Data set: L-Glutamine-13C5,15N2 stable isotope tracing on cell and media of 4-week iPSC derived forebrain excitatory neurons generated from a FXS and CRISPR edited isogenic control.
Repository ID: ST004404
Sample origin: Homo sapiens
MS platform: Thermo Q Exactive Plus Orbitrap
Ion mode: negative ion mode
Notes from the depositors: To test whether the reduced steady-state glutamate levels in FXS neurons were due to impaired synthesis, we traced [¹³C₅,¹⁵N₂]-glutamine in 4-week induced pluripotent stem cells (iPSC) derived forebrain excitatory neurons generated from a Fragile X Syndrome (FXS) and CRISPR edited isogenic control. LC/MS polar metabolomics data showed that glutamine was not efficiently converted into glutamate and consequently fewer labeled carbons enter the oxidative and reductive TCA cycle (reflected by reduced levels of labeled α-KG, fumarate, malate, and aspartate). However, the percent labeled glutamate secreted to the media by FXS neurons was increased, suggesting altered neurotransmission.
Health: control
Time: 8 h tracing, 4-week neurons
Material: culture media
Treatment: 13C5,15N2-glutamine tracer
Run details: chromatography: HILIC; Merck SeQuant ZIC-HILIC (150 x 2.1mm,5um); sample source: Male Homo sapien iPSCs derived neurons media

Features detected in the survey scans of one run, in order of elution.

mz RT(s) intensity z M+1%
226.109 477 1.0e5 - -
238.073 477 1.0e5 - -
256.120 477 9.7e4 - -
365.116 477 9.4e4 - -
97.045 477 9.3e4 - -
326.139 477 9.2e4 - -
281.027 477 2.0e5 - -
381.110 477 8.4e4 - -
147.061 479 7.1e5 - -
288.076 479 5.7e5 - -
148.065 479 4.5e5 - -
97.039 479 4.3e5 - -
87.039 479 4.3e5 - -
116.050 479 3.9e5 - -
170.045 479 3.7e5 - -
555.155 479 3.6e5 - -
113.034 479 3.3e5 - -
231.098 479 3.0e5 - -
502.176 479 3.0e5 1 17
363.075 479 2.8e5 - -
148.058 479 2.8e5 - -
133.058 479 2.5e5 - -
340.122 479 2.1e5 - -
257.078 479 2.1e5 - -
79.956 479 1.8e5 - -
266.088 479 1.5e5 - -
326.038 479 1.5e5 - -
379.069 479 1.4e5 - -
339.200 479 1.4e5 - -
331.132 479 1.3e5 - -
102.018 479 1.2e5 - -
156.066 479 1.2e5 - -
102.026 479 1.1e5 - -
464.179 479 1.0e5 - -
321.121 479 9.7e4 - -
194.070 480 3.6e5 - -
152.011 480 2.8e5 - -
133.045 480 2.7e5 - -
89.055 480 2.1e5 - -
149.062 480 1.7e5 - -
